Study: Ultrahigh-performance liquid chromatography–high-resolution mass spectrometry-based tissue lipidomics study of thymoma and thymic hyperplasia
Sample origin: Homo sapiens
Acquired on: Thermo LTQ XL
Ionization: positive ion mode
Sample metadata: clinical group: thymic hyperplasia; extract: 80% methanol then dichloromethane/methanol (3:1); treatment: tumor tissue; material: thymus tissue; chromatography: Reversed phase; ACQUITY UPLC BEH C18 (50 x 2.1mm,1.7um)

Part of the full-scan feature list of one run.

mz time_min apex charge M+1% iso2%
787.141 6.84 1.4e4 - - -
809.628 6.85 2.7e4 - - -
690.507 6.85 1.8e4 - - -
744.555 6.87 3.9e4 1 33 -
904.653 6.87 1.6e4 - - -
794.594 6.88 8.2e4 - - -
809.558 6.88 3.7e4 - - -
904.638 6.88 3.6e4 1 65 -
632.524 6.88 3.5e4 - - -
809.547 6.88 2.6e4 - - -
740.553 6.88 2.5e4 - - -
197.999 6.88 1.5e4 - - -
199.961 6.91 4.9e4 - - -
758.792 6.91 2.2e4 - - -
782.655 6.91 2.1e4 - - -
758.803 6.91 2.1e4 - - -
758.327 6.91 1.9e4 - - -
757.555 6.91 1.6e4 - - -
758.701 6.92 3.6e4 - - -
888.566 6.92 3.1e4 1 64 -
808.663 6.92 2.5e4 - - -
628.538 6.92 2.4e4 - - -
759.436 6.92 1.9e4 - - -
932.618 6.92 1.7e4 - - -
690.543 6.94 5.5e4 - - -
758.778 6.94 2.0e4 - - -
770.571 6.94 1.8e4 - - -
796.584 6.95 1.5e5 - - -
810.532 6.95 2.2e4 - - -
810.680 6.95 1.8e4 - - -
226.151 6.95 1.4e4 - - -
524.503 6.97 8.1e4 1 34 -
887.563 6.97 7.5e4 - - -
627.534 6.97 5.5e4 - - -
758.267 6.97 1.8e4 - - -
170.066 6.97 1.6e4 - - -
758.504 6.98 9.2e4 - - -
930.605 6.98 7.6e4 1 50 -
810.564 6.98 3.8e4 - - -
760.608 6.98 3.3e4 - - -
